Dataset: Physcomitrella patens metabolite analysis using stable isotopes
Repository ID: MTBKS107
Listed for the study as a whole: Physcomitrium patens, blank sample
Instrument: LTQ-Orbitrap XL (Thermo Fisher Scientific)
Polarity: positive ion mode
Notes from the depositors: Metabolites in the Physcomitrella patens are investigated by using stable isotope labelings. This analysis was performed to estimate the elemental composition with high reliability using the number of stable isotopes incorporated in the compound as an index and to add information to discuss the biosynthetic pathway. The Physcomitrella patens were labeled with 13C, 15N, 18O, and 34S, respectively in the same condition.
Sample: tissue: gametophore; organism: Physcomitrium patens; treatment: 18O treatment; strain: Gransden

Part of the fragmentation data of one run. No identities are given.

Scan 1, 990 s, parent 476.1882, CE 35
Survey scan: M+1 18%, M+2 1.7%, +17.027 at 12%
strong (>30%): 329.041
medium (5-30%): 291.129 301.143 458.079
weak (<5%): 148.181 347.118 466.977

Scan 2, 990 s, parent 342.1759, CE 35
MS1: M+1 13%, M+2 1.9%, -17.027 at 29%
strong (>30%): 162.861 324.042 324.755
weak (<5%): 180.078 323.270

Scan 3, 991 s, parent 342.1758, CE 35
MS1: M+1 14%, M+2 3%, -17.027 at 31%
strong (>30%): 163.071
medium (5-30%): 322.903
weak (<5%): 180.175 201.170 219.039 281.309 304.959 306.126 321.398 322.286

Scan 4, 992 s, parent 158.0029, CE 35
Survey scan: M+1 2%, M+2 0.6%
strong (>30%): 107.021 117.047

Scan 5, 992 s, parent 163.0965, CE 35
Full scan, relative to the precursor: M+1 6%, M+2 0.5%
strong (>30%): 89.076 107.097
medium (5-30%): 101.124 117.054 135.040 145.079
weak (<5%): 122.124 142.119 146.183 147.089

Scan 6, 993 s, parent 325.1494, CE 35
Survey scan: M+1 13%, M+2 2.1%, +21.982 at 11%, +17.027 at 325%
strong (>30%): 117.139 163.061 221.161 307.130
medium (5-30%): 203.087 266.279 279.239 280.090 304.346 306.163

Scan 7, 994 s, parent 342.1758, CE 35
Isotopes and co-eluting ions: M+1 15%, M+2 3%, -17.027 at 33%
strong (>30%): 162.891 324.681
medium (5-30%): 323.241 323.876
weak (<5%): 180.120 282.299 304.861 321.669

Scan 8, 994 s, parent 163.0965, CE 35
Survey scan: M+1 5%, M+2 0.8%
strong (>30%): 107.136 145.041
medium (5-30%): 101.067 117.066 122.097 135.153
weak (<5%): 119.046 140.084 147.118 153.112

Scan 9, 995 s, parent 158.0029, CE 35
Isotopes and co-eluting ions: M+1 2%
strong (>30%): 107.045 117.010
weak (<5%): 113.942 140.015

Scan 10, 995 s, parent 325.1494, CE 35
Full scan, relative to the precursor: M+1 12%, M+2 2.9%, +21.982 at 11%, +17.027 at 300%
strong (>30%): 117.092 162.892 266.179 307.124
medium (5-30%): 203.153 210.215 221.121 282.058 284.085 288.958

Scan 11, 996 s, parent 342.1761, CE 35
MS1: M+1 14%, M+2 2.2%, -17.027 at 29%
strong (>30%): 162.886
medium (5-30%): 117.114
weak (<5%): 180.129 253.299 297.366 299.974 304.987 307.205 322.399 325.899

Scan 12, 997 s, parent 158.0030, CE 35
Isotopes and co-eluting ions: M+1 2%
strong (>30%): 107.020 117.046

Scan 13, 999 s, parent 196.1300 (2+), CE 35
strong (>30%): 166.732
medium (5-30%): 167.702 332.192
weak (<5%): 60.181 138.075 154.994 177.058 218.249 272.214 304.179

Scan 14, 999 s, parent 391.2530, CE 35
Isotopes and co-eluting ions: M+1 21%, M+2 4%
strong (>30%): 332.170
medium (5-30%): 149.080
weak (<5%): 167.026 279.026

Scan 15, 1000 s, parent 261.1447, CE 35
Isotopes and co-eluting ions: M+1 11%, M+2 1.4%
strong (>30%): 132.102
medium (5-30%): 198.138 243.188 244.178
weak (<5%): 148.156 214.973

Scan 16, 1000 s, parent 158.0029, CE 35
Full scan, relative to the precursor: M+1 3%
strong (>30%): 117.016
medium (5-30%): 107.000
weak (<5%): 114.118

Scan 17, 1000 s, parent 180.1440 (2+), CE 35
strong (>30%): 114.184 246.148
medium (5-30%): 72.137 120.222 218.180
weak (<5%): 115.174 216.196 247.231 286.268 300.307

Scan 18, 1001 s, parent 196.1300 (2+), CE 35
strong (>30%): 166.740
medium (5-30%): 167.675 332.228
weak (<5%): 60.192 138.091 177.030 218.164 272.185 304.197 333.314

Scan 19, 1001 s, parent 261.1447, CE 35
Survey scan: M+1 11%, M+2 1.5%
strong (>30%): 132.110 244.124
medium (5-30%): 198.099 243.110
weak (<5%): 130.142 148.133 215.112

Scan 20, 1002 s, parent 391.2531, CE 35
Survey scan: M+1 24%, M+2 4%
strong (>30%): 332.246
weak (<5%): 149.169

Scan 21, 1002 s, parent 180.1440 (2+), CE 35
strong (>30%): 114.142 218.176 246.192
medium (5-30%): 72.138 120.065
weak (<5%): 115.236 216.238 247.200 286.309 314.309

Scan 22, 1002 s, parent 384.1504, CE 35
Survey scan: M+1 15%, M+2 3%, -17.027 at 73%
strong (>30%): 348.843 366.224 366.893
weak (<5%): 230.965 248.900 348.021

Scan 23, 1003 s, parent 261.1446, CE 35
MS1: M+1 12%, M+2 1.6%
strong (>30%): 132.121 244.135
medium (5-30%): 198.062 243.069
weak (<5%): 130.158 245.088

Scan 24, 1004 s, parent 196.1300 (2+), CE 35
strong (>30%): 166.656
medium (5-30%): 332.174
weak (<5%): 60.296 218.141 272.241 304.238

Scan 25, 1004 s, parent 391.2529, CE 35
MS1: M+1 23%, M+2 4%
strong (>30%): 332.177
weak (<5%): 149.050

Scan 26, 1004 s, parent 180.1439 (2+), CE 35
strong (>30%): 114.173 218.184 246.139
medium (5-30%): 72.250 120.145
weak (<5%): 115.269 216.273 247.259 286.309 314.191

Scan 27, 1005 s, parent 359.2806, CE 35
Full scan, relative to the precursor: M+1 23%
strong (>30%): 244.264 300.256 314.261
medium (5-30%): 261.131 272.215 286.253
weak (<5%): 218.239 243.143 302.145 341.063

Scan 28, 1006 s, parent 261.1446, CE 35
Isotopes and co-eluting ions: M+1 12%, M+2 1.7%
strong (>30%): 132.175
medium (5-30%): 198.031 243.239 244.162
weak (<5%): 130.168 148.004 215.069 245.156

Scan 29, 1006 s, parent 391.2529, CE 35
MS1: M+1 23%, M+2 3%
strong (>30%): 332.191
medium (5-30%): 149.127
weak (<5%): 167.087 279.059

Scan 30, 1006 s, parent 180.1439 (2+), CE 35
strong (>30%): 114.170 246.139
medium (5-30%): 72.181 120.131 218.171
weak (<5%): 115.185 216.326 247.244 286.291 314.304

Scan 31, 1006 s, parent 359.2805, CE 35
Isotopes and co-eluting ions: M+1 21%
strong (>30%): 244.163 300.232 314.254
medium (5-30%): 216.130 286.311
weak (<5%): 230.220 261.178 296.221 302.209 341.126

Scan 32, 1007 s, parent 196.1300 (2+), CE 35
strong (>30%): 166.664
medium (5-30%): 332.208
weak (<5%): 60.177 155.006 218.246 272.242 304.208

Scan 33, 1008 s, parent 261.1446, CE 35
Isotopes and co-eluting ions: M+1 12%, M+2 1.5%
strong (>30%): 132.144 244.178
medium (5-30%): 133.173 198.101 243.104
weak (<5%): 130.129 148.164 219.996 245.154

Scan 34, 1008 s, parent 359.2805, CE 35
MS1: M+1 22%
strong (>30%): 244.188 300.257 314.208
medium (5-30%): 272.256 286.347 341.080
weak (<5%): 216.256 230.075 296.370 331.250

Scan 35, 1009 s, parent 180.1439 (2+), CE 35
strong (>30%): 114.129 218.149 246.143
medium (5-30%): 72.142 120.180 247.233 286.200
weak (<5%): 115.271 216.263 300.274

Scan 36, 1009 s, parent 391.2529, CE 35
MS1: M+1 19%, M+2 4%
strong (>30%): 332.192
medium (5-30%): 149.070 372.938
weak (<5%): 167.068 260.243 278.983 354.872

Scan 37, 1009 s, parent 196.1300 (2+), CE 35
strong (>30%): 166.662
medium (5-30%): 332.261
weak (<5%): 60.110 139.181 154.991 178.057 218.250 272.160 304.325

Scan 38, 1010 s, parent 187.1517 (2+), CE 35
strong (>30%): 286.225 314.330
medium (5-30%): 58.178 59.161 60.187 146.055 216.188 287.259 300.252 315.307

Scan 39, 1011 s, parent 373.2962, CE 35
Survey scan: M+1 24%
strong (>30%): 244.205 314.233
medium (5-30%): 286.320

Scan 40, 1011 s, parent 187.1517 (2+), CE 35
strong (>30%): 286.192 314.198
medium (5-30%): 58.179 59.187 60.189 157.823 216.176 287.295 300.206 315.251

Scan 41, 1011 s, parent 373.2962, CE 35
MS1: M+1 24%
strong (>30%): 244.199 314.197
medium (5-30%): 245.287 286.304 315.231
weak (<5%): 216.276

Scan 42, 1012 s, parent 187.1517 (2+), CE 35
strong (>30%): 286.258 314.239
medium (5-30%): 58.162 59.219 60.166 157.812 216.218 287.284 300.240 315.264

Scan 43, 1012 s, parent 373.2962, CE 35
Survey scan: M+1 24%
strong (>30%): 244.206 314.226
medium (5-30%): 286.371

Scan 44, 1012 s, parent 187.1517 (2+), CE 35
strong (>30%): 286.239 314.280
medium (5-30%): 58.152 59.144 60.191 157.678 216.133 287.252 300.340 315.248

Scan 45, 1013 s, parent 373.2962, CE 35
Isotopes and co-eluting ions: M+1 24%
strong (>30%): 244.201 314.256
medium (5-30%): 286.290 315.258
weak (<5%): 216.255 245.234 287.227

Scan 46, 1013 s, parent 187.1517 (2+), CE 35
strong (>30%): 286.202 287.233 314.218 315.244
medium (5-30%): 58.172 59.174 60.182 157.867 216.176 316.248

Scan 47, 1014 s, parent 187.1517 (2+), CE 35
strong (>30%): 286.214 314.246
medium (5-30%): 58.142 59.174 60.153 157.672 216.223 287.215 300.359 315.238

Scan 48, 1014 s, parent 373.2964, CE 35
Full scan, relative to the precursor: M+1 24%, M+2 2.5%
strong (>30%): 244.196 314.182
medium (5-30%): 286.293
weak (<5%): 216.241

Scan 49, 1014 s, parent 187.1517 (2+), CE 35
strong (>30%): 286.206 314.218
medium (5-30%): 58.134 59.169 60.209 157.656 216.211 287.295 300.284 315.275

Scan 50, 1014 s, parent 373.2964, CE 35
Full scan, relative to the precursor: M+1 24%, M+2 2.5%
strong (>30%): 244.227 314.227
medium (5-30%): 245.250 286.298 315.334
weak (<5%): 216.267 287.309

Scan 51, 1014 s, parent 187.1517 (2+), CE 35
strong (>30%): 286.203 287.222 314.252 315.182
medium (5-30%): 58.167 59.170 60.183 157.903 216.242 316.228

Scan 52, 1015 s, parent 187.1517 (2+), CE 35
strong (>30%): 286.199 314.225
medium (5-30%): 58.175 59.184 60.181 157.788 216.207 287.247 300.209 315.311

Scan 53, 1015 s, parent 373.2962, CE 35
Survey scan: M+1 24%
strong (>30%): 244.204 314.174
medium (5-30%): 286.261

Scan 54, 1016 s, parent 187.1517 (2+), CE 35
strong (>30%): 286.230 314.200
medium (5-30%): 58.198 59.160 60.179 157.669 216.215 287.183 300.341 315.217

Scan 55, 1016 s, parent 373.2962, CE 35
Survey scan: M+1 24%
strong (>30%): 244.230 314.275
medium (5-30%): 245.222 286.296 315.255
weak (<5%): 216.245 287.351

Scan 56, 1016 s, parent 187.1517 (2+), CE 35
strong (>30%): 59.148 286.168 287.213 314.264 315.246
medium (5-30%): 58.134 60.231 157.938 216.198 316.304

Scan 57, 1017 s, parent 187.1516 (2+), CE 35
strong (>30%): 286.231 314.269
medium (5-30%): 58.183 59.155 60.166 157.777 216.239 287.226 300.313 315.301

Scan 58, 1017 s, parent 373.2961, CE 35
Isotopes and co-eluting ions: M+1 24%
strong (>30%): 244.198 314.217
medium (5-30%): 286.254
weak (<5%): 216.266

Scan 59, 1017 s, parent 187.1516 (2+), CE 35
strong (>30%): 286.217 314.208
medium (5-30%): 58.161 59.241 60.272 157.897 216.142 287.215 300.216 315.306

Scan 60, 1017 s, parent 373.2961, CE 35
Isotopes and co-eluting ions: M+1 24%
strong (>30%): 244.188 314.223 315.284
medium (5-30%): 245.201 286.281
weak (<5%): 216.246 287.308

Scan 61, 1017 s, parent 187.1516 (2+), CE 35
strong (>30%): 286.232 287.233 314.267 315.174
medium (5-30%): 58.124 59.173 60.203 157.922 216.195 316.188

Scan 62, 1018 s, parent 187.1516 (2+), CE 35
strong (>30%): 286.216 314.287
medium (5-30%): 58.195 59.144 60.197 157.761 216.212 287.311 315.274 316.325

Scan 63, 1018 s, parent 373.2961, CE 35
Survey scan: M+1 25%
strong (>30%): 244.202 314.186
medium (5-30%): 286.256

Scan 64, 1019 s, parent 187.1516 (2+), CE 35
strong (>30%): 286.231 314.233
medium (5-30%): 58.142 59.206 60.284 157.676 216.186 287.187 300.229 315.268

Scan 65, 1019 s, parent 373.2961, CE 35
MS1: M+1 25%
strong (>30%): 244.216 314.250
medium (5-30%): 245.217 286.282 315.197
weak (<5%): 216.209 287.350

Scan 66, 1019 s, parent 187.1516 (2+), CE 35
strong (>30%): 59.190 286.243 287.220 314.246 315.250
medium (5-30%): 58.153 60.175 157.965 216.240 316.169

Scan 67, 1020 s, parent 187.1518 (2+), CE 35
strong (>30%): 286.231 314.263
medium (5-30%): 58.209 59.191 60.223 157.652 216.144 287.308 300.201 315.307

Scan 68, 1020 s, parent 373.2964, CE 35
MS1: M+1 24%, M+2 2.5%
strong (>30%): 244.217 314.212
medium (5-30%): 286.242
weak (<5%): 216.296

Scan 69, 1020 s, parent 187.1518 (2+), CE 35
strong (>30%): 286.208 314.235
medium (5-30%): 58.171 59.153 60.126 157.762 216.216 287.249 300.276 315.232

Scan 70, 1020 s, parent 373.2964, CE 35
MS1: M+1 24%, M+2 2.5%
strong (>30%): 244.227 314.226
medium (5-30%): 245.244 286.298 315.174
weak (<5%): 216.251 287.318

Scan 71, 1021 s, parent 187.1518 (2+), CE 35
strong (>30%): 286.211 287.244 314.267
medium (5-30%): 58.154 59.182 60.168 157.842 216.144 300.218 315.219

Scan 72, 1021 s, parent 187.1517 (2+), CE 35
strong (>30%): 286.172 314.273
medium (5-30%): 58.188 59.153 60.188 157.733 216.179 287.231 300.236 315.227

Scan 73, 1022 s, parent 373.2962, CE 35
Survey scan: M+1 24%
strong (>30%): 244.202 314.204
medium (5-30%): 286.335
weak (<5%): 216.243

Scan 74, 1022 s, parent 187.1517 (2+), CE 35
strong (>30%): 286.199 314.301
medium (5-30%): 58.200 59.139 60.160 157.621 216.172 287.257 300.270 315.276

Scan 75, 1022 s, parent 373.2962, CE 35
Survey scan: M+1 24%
strong (>30%): 244.213 314.276
medium (5-30%): 286.308 315.242
weak (<5%): 245.287

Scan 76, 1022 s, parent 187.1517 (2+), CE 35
strong (>30%): 286.236 287.188 314.229
medium (5-30%): 58.183 59.147 60.173 157.851 216.217 315.290 316.191

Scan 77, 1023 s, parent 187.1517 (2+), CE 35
strong (>30%): 286.227 314.259
medium (5-30%): 58.162 59.146 60.224 157.778 216.210 287.207 300.255 315.229

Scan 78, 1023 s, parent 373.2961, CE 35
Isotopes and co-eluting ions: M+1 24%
strong (>30%): 244.194 314.192
medium (5-30%): 286.266

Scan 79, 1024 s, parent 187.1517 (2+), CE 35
strong (>30%): 286.191 314.275
medium (5-30%): 58.133 59.146 60.191 157.758 216.148 272.188 287.167 315.274

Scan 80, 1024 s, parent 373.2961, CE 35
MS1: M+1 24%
strong (>30%): 244.239 314.222
medium (5-30%): 245.203 286.263 315.213
weak (<5%): 216.257

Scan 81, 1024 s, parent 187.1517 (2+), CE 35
strong (>30%): 286.233 287.193 314.193
medium (5-30%): 58.181 59.174 60.200 157.934 216.172 272.152 315.296

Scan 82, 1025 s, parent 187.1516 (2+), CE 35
strong (>30%): 272.128 286.219 314.245
medium (5-30%): 58.194 59.151 60.178 216.137 273.262 287.219 315.199

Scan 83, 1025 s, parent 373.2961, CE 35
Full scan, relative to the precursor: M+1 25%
strong (>30%): 244.211 314.249
medium (5-30%): 286.361

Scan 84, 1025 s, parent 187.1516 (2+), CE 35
strong (>30%): 58.150 59.169 272.225 286.243 314.224
medium (5-30%): 60.187 216.264 273.208 287.288 315.179

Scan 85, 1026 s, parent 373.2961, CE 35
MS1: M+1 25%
strong (>30%): 314.236
medium (5-30%): 244.211 245.218 286.320 315.306
weak (<5%): 287.320

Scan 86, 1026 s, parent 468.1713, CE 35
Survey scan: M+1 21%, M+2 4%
strong (>30%): 220.086
medium (5-30%): 202.173 450.017
weak (<5%): 184.098

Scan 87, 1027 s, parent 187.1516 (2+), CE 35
strong (>30%): 272.150
medium (5-30%): 58.161 59.163 216.243 273.211 286.222 287.230 314.221
weak (<5%): 60.284 316.300

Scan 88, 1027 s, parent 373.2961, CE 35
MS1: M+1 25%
strong (>30%): 314.239
medium (5-30%): 244.193
weak (<5%): 286.256

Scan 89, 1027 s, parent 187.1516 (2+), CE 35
strong (>30%): 272.229
medium (5-30%): 58.196 59.186 273.185 286.240 314.265
weak (<5%): 60.222 216.306 287.264 302.301

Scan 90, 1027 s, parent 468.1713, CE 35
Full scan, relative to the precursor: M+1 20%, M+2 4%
strong (>30%): 220.142
medium (5-30%): 202.113 449.980
weak (<5%): 184.141

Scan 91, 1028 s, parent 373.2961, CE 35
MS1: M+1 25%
strong (>30%): 314.224
medium (5-30%): 244.239 315.256
weak (<5%): 245.300 286.260

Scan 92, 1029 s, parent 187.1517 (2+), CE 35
strong (>30%): 272.160
medium (5-30%): 58.167 59.168 273.193
weak (<5%): 60.282 216.238 274.307 286.308 314.248 316.312

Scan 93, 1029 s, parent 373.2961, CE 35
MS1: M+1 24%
strong (>30%): 314.210
weak (<5%): 244.193 286.391

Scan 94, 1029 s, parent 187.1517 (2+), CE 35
strong (>30%): 272.200
medium (5-30%): 58.166 59.124 273.194
weak (<5%): 60.169 216.178 286.261 302.169 314.224 315.241

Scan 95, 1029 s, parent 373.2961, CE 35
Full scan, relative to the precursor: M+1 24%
strong (>30%): 314.257
medium (5-30%): 315.268
weak (<5%): 244.282 286.342

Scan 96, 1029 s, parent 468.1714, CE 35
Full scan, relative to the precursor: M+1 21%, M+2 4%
strong (>30%): 220.084
medium (5-30%): 202.243
weak (<5%): 184.135 450.216

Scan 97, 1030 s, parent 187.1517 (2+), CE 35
strong (>30%): 272.193
medium (5-30%): 58.189 59.172 273.226
weak (<5%): 60.201 216.253 274.311 286.256 302.343 314.346

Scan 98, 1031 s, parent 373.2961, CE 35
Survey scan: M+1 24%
strong (>30%): 314.211
weak (<5%): 244.218 286.258

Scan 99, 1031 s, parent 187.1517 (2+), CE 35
strong (>30%): 272.192
medium (5-30%): 58.137 59.160 273.262
weak (<5%): 60.269 216.298 286.352 302.311 314.316 315.313

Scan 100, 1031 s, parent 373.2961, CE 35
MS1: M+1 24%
strong (>30%): 314.290
medium (5-30%): 315.234
weak (<5%): 244.257 286.291
